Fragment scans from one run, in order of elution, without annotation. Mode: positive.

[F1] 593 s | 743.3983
121.1011 | 5
139.0154 | 6
176.9918 | 3
184.0729 | 25
195.0025 | 37
201.0352 | 6
217.1226 | 3
219.1755 | 3
307.8385 | 3
345.2444 | 3
387.1411 | 3
497.2668 | 3
530.9551 | 3
535.2489 | 5
567.1084 | 3
595.6499 | 3
652.6695 | 3
687.3073 | 8
699.3943 | 8
710.1423 | 3
732.6978 | 3
743.3957 | 100

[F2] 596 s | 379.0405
115.0386 | 15
191.1062 | 4
192.1141 | 4
205.0856 | 16
219.1011 | 7
220.1089 | 100
237.1116 | 15
252.1351 | 92

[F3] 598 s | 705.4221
83.0486 | 12
84.0520 | 4
184.0729 | 14
209.1165 | 24
210.1201 | 13
237.1115 | 100
238.1150 | 68
239.1174 | 29
265.1797 | 4
266.1817 | 4
293.1743 | 23
294.1775 | 21
295.1797 | 9
327.0758 | 6
333.1639 | 6
355.1736 | 5
356.1729 | 5
411.2367 | 14
412.2403 | 22
413.2438 | 20
453.2190 | 11
579.3477 | 7

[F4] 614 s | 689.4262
95.0848 | 4
121.1003 | 4
123.1167 | 3
135.1158 | 3
161.0962 | 4
177.0903 | 5
184.0728 | 7
195.0015 | 5
209.1153 | 5
219.1732 | 4
221.1155 | 4
237.1119 | 15
237.2193 | 4
259.1693 | 4
261.1479 | 100
269.0988 | 6
339.1030 | 8
339.1393 | 7
365.1556 | 20
379.2090 | 3
548.4735 | 22
600.3170 | 4

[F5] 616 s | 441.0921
328.9659 | 25
385.0285 | 100
441.0908 | 65

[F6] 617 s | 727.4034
86.0959 | 1
135.8206 | 1
139.9548 | 1
184.0727 | 13
185.0301 | 1
185.0759 | 1
251.2520 | 1
257.1490 | 2
272.8797 | 1
286.9079 | 1
313.9088 | 1
333.1632 | 2
448.3058 | 1
463.2014 | 1
517.0054 | 1
565.6281 | 1
590.5325 | 1
666.6700 | 1
671.3206 | 1
727.4006 | 100

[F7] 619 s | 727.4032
118.0070 | 1
127.0927 | 1
180.0987 | 1
180.1569 | 1
184.0726 | 10
185.0773 | 1
191.1062 | 1
237.1101 | 1
257.1508 | 2
261.1483 | 1
333.1664 | 2
335.0129 | 1
375.7997 | 1
417.2225 | 1
538.4419 | 1
670.3267 | 1
671.3354 | 2
727.4003 | 100

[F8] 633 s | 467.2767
57.0700 | 9
81.0696 | 10
95.0855 | 12
97.1011 | 8
109.1010 | 18
121.1008 | 10
145.1004 | 8
147.1165 | 9
173.0962 | 8
213.1279 | 8
215.1438 | 8
219.1750 | 18
233.1530 | 8
253.1570 | 9
259.1707 | 10
261.1487 | 10
300.9724 | 17
313.2156 | 11
389.2852 | 7
411.2512 | 8
455.9972 | 8
467.2797 | 100

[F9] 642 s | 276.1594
131.0892 | 1
136.1208 | 1
149.9952 | 1
231.8769 | 1
274.0731 | 1
276.1584 | 100

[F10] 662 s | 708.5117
227.2000 | 2
439.2014 | 8
495.2635 | 95
496.2663 | 2
551.3259 | 100
607.3882 | 35
663.4509 | 4

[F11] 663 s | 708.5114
227.1991 | 2
439.2007 | 8
495.2642 | 99
551.3265 | 100
553.3368 | 3
607.3889 | 38
663.4499 | 4

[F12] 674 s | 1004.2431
55.0373 | 53
79.0343 | 58
93.0692 | 62
139.8444 | 66
171.9352 | 57
294.0547 | 98
322.8325 | 60
353.2101 | 60
361.1581 | 60
423.2984 | 60
526.0412 | 75
634.9550 | 68
673.0486 | 100
677.4244 | 65
929.2230 | 72

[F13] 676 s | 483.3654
63.8979 | 4
66.9414 | 4
89.0594 | 20
121.8545 | 4
133.0847 | 14
134.0895 | 6
135.1149 | 5
228.2026 | 6
231.7405 | 4
255.1152 | 4
259.1661 | 8
283.1737 | 5
284.1786 | 8
324.3104 | 5
353.1305 | 9
357.8021 | 5
395.1448 | 13
451.2089 | 40
459.5608 | 5
465.2228 | 5
483.3622 | 100

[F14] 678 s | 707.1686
146.9494 | 2
181.1149 | 2
197.0763 | 3
211.0925 | 2
214.7944 | 2
327.0760 | 10
328.0788 | 7
358.3551 | 2
391.9204 | 2
421.8049 | 2
423.1990 | 9
453.2176 | 9
454.2205 | 16
477.7017 | 2
511.3917 | 2
519.3594 | 8
533.3695 | 5
579.3559 | 4
580.3591 | 11
581.3592 | 4
657.8599 | 2
707.1661 | 100

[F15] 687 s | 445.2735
55.9827 | 2
82.9444 | 3
86.0522 | 2
97.0019 | 2
197.7688 | 1
211.2139 | 1
215.2018 | 1
280.2857 | 1
307.8141 | 2
317.0039 | 1
361.0807 | 2
385.1771 | 69
387.1762 | 15
403.1869 | 4
445.2714 | 100

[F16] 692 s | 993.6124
84.9735 | 2
167.9756 | 3
313.2374 | 10
359.3748 | 3
481.2754 | 15
535.3231 | 16
681.3805 | 14
686.9212 | 3
735.4197 | 6
775.6923 | 3
780.8780 | 3
993.6081 | 100

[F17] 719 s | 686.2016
91.0568 | 47
114.0728 | 11
149.0443 | 12
167.0549 | 35
221.0833 | 10
225.0421 | 27
227.0403 | 9
239.0940 | 46
240.0947 | 12
241.0912 | 17
285.0084 | 9
299.0605 | 21
300.0615 | 10
301.0578 | 15
355.0686 | 27
356.0688 | 16
357.0667 | 32
359.0268 | 88
360.0274 | 54
361.0248 | 100
420.9915 | 10
431.0850 | 13

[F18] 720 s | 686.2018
91.0568 | 38
114.0726 | 9
149.0440 | 11
167.0547 | 32
221.0838 | 8
225.0422 | 31
227.0407 | 8
239.0940 | 44
240.0943 | 14
241.0910 | 16
285.0079 | 11
299.0602 | 21
300.0616 | 8
301.0584 | 11
355.0683 | 25
356.0690 | 14
357.0664 | 29
359.0268 | 80
360.0273 | 51
361.0246 | 100
420.9926 | 9
431.0851 | 15

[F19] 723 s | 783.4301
270.9849 | 11
273.1790 | 9
288.9946 | 2
329.0263 | 5
453.2785 | 2
555.2186 | 100
556.2220 | 22
783.4262 | 45

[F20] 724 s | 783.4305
270.9851 | 11
273.1793 | 9
288.9963 | 2
329.0266 | 5
555.2191 | 100
556.2221 | 25
783.4267 | 47

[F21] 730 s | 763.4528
149.0213 | 6
185.0263 | 3
195.0028 | 6
198.9734 | 16
230.9933 | 5
249.0045 | 5
264.1126 | 4
285.2419 | 8
286.2455 | 8
307.2245 | 10
325.2336 | 61
326.2370 | 30
327.2384 | 17
343.0504 | 6
480.8820 | 3
509.7162 | 3
535.4308 | 91
536.4343 | 38
537.4377 | 100
576.1660 | 3
577.5289 | 4
579.4440 | 4

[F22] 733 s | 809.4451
126.9886 | 2
270.9845 | 14
273.1772 | 6
288.9976 | 4
299.1941 | 9
329.0266 | 11
555.2186 | 100
556.2191 | 4
581.2338 | 60
582.2379 | 3
809.4408 | 67

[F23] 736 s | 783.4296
270.9850 | 11
273.1791 | 10
288.9954 | 2
329.0264 | 4
555.2188 | 100
556.2220 | 26
557.2204 | 5
783.4264 | 45

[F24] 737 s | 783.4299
270.9847 | 11
273.1791 | 9
329.0260 | 5
555.2183 | 100
556.2217 | 23
783.4257 | 45

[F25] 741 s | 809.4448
51.9433 | 2
80.0755 | 2
141.8212 | 2
181.8515 | 2
219.0632 | 2
236.2028 | 2
270.9851 | 17
273.1786 | 6
299.1940 | 9
299.3268 | 3
329.0263 | 7
333.2379 | 2
357.1530 | 2
386.1675 | 3
555.2186 | 100
581.2344 | 59
589.1754 | 2
605.2114 | 3
791.1128 | 2
792.9963 | 2
809.4395 | 80

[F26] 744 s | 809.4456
79.0077 | 3
96.0916 | 3
111.9469 | 3
138.1665 | 3
154.1181 | 3
224.0231 | 3
270.9841 | 18
273.1797 | 7
288.9947 | 6
299.1928 | 7
329.0256 | 6
399.9149 | 5
475.7917 | 3
531.4217 | 3
534.7324 | 4
542.4147 | 3
555.2185 | 100
581.2332 | 62
583.2488 | 5
809.4401 | 85

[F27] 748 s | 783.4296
270.9847 | 12
273.1793 | 9
288.9956 | 2
329.0266 | 5
555.2184 | 100
556.2217 | 18
783.4256 | 46

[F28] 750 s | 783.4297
270.9846 | 11
273.1790 | 9
329.0261 | 5
555.2182 | 100
556.2217 | 14
783.4255 | 46

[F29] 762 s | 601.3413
64.0564 | 2
98.0616 | 2
110.0305 | 2
133.0853 | 3
175.0719 | 12
180.2025 | 2
215.7759 | 2
233.9120 | 2
253.8011 | 2
270.8775 | 2
340.9843 | 2
432.3905 | 2
439.2620 | 2
453.9888 | 2
467.7514 | 2
471.3439 | 11
486.3658 | 50
487.3744 | 3
499.5136 | 2
501.6871 | 2
560.3854 | 2
601.3330 | 100

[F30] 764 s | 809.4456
270.9846 | 20
273.1789 | 10
288.9951 | 5
299.1960 | 12
329.0272 | 10
341.8568 | 2
453.2759 | 3
555.2187 | 100
581.2340 | 81
809.4415 | 75

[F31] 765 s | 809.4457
197.8371 | 2
230.9915 | 2
267.2855 | 2
270.9851 | 19
273.1789 | 9
288.9974 | 3
299.1947 | 10
329.0263 | 9
555.2185 | 93
556.2159 | 3
581.2337 | 88
582.2364 | 4
809.4407 | 100

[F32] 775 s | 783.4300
198.9749 | 3
270.9846 | 11
273.1793 | 8
285.2422 | 3
286.2452 | 3
329.0263 | 7
555.2188 | 100
783.4252 | 36

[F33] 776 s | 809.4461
66.0109 | 3
86.1097 | 3
151.0476 | 3
152.9546 | 3
202.1075 | 3
206.0672 | 3
219.1370 | 3
270.9851 | 25
273.1794 | 11
288.9937 | 3
299.1955 | 12
309.2113 | 3
329.0252 | 8
375.7110 | 3
445.7436 | 3
507.3228 | 3
555.2183 | 100
581.2341 | 87
698.0469 | 3
809.4403 | 87

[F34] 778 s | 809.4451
105.0036 | 2
270.9846 | 20
273.1777 | 8
288.9929 | 3
291.8315 | 3
299.1948 | 12
312.0151 | 3
329.0246 | 12
333.2396 | 3
353.3054 | 3
494.7776 | 3
550.0810 | 3
555.1411 | 3
555.2190 | 100
581.2351 | 79
594.4749 | 3
723.9797 | 3
809.4418 | 86

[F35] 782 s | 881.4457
270.9845 | 24
288.9965 | 5
310.9331 | 2
321.1780 | 15
323.1943 | 14
329.0266 | 15
357.2386 | 2
603.2181 | 100
604.2196 | 5
605.2337 | 74
606.2383 | 3
881.4405 | 74

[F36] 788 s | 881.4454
53.9328 | 4
58.9413 | 3
58.9438 | 4
99.9762 | 3
129.9860 | 4
201.1352 | 4
243.8363 | 4
270.9852 | 28
279.1180 | 4
304.6663 | 4
321.1778 | 16
323.1934 | 17
329.0251 | 19
430.1797 | 4
497.4624 | 4
603.2181 | 100
605.2343 | 73
704.6474 | 4
765.4182 | 4
881.4401 | 75

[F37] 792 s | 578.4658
75.8974 | 5
86.9540 | 5
121.8696 | 5
149.8808 | 8
186.1353 | 5
320.2266 | 14
335.2406 | 6
338.2361 | 13
339.1765 | 7
352.6509 | 7
404.2797 | 6
406.2261 | 9
509.5967 | 6
578.4620 | 100

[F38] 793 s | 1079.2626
57.0858 | 5
106.1467 | 5
180.0115 | 6
224.1169 | 7
263.2335 | 6
354.0618 | 6
428.1295 | 6
435.8301 | 9
475.0968 | 7
495.1332 | 7
525.4392 | 6
565.7686 | 6
587.2858 | 6
654.1899 | 6
915.5018 | 6
962.8445 | 6
992.6107 | 7
1079.2570 | 100

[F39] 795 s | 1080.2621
66.9155 | 5
68.8821 | 4
89.0379 | 4
107.0570 | 4
119.0266 | 3
124.9624 | 3
157.9185 | 4
163.9747 | 4
169.1066 | 4
169.8465 | 5
174.8516 | 5
185.2286 | 4
232.9522 | 4
250.8972 | 4
261.7240 | 4
308.2226 | 4
366.6611 | 4
379.1606 | 4
419.7240 | 4
468.1455 | 4
662.9479 | 4
1080.2571 | 100

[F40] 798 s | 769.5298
58.0595 | 1
70.9866 | 1
84.1118 | 1
135.1156 | 1
161.8707 | 1
195.0021 | 22
244.2433 | 1
277.8334 | 1
285.2758 | 1
319.8804 | 1
325.0605 | 1
327.0180 | 1
463.3698 | 1
530.5220 | 1
541.2742 | 1
575.4971 | 2
597.4780 | 1
629.1201 | 1
633.4335 | 1
649.7689 | 1
765.4698 | 1
769.5254 | 100

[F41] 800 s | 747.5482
71.0850 | 2
391.2016 | 2
397.1554 | 4
467.2325 | 33
537.3101 | 100
607.3876 | 18

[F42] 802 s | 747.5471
321.1237 | 2
391.2024 | 3
397.1541 | 4
467.2322 | 34
537.3101 | 100
607.3879 | 21

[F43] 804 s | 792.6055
108.9846 | 2
198.9737 | 12
409.3158 | 2
426.4021 | 3
465.7364 | 3
467.2335 | 19
537.3106 | 100
607.3883 | 51
635.2242 | 2
676.2266 | 2
677.4666 | 15

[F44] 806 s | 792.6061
52.0235 | 3
72.8874 | 3
74.0050 | 3
81.0981 | 3
195.0012 | 7
198.9736 | 26
263.2455 | 3
293.9511 | 3
297.9344 | 4
345.9924 | 4
377.6554 | 4
394.7488 | 3
433.5203 | 3
467.2314 | 19
492.9796 | 3
537.3104 | 100
607.3887 | 44
677.4567 | 8
723.8850 | 3

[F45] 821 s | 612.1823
91.0567 | 39
114.0728 | 10
149.0441 | 10
167.0546 | 28
221.0832 | 12
239.0939 | 52
240.0945 | 17
241.0908 | 24
285.0083 | 21
286.0085 | 10
287.0086 | 17
299.0603 | 36
300.0610 | 16
301.0580 | 31
303.0189 | 13
305.0172 | 11
355.0683 | 56
356.0688 | 38
357.0663 | 100
373.0785 | 10
375.0768 | 15
420.9909 | 17

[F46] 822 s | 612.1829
91.0568 | 37
114.0728 | 9
149.0441 | 10
167.0548 | 26
221.0836 | 12
239.0941 | 54
240.0947 | 16
241.0909 | 24
285.0085 | 23
286.0091 | 10
287.0086 | 17
299.0605 | 37
300.0620 | 15
301.0578 | 34
303.0196 | 12
305.0173 | 9
355.0688 | 62
356.0692 | 38
357.0665 | 100
373.0768 | 10
375.0774 | 18
420.9907 | 18

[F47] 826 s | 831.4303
84.1079 | 2
93.8783 | 2
112.9177 | 2
115.1121 | 2
198.9754 | 2
254.3055 | 2
270.9853 | 21
273.1799 | 8
278.7956 | 2
288.9955 | 2
321.1797 | 14
329.0261 | 9
492.2840 | 2
555.2186 | 100
603.2181 | 65
664.5146 | 2
721.9395 | 2
831.4252 | 84

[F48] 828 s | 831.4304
93.8728 | 3
96.1342 | 2
130.9974 | 2
167.8074 | 3
178.0230 | 3
182.8442 | 3
190.9364 | 2
198.9746 | 3
203.9504 | 3
270.9845 | 20
273.1789 | 10
321.1789 | 12
329.0241 | 12
411.8875 | 3
486.8098 | 2
511.3752 | 3
555.2183 | 100
575.8068 | 3
603.2188 | 67
636.0356 | 2
670.9545 | 3
831.4268 | 89

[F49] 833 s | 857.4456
270.9847 | 10
273.1775 | 3
329.0271 | 6
347.1934 | 10
555.2177 | 100
629.2343 | 19
662.8463 | 2
672.7533 | 3
857.4406 | 43

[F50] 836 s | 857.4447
179.0107 | 4
198.9740 | 12
215.8450 | 5
270.9856 | 12
277.8772 | 5
283.0184 | 13
286.9885 | 31
287.9937 | 8
309.9872 | 4
328.7043 | 5
329.0284 | 11
347.1966 | 7
373.2376 | 4
555.2174 | 100
563.5625 | 5
581.2366 | 5
603.2165 | 5
629.2320 | 22
631.4266 | 8
765.7391 | 5
820.6255 | 5
831.4265 | 7

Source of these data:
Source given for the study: environmental samples
Instrument: LTQ Orbitrap Elite
Study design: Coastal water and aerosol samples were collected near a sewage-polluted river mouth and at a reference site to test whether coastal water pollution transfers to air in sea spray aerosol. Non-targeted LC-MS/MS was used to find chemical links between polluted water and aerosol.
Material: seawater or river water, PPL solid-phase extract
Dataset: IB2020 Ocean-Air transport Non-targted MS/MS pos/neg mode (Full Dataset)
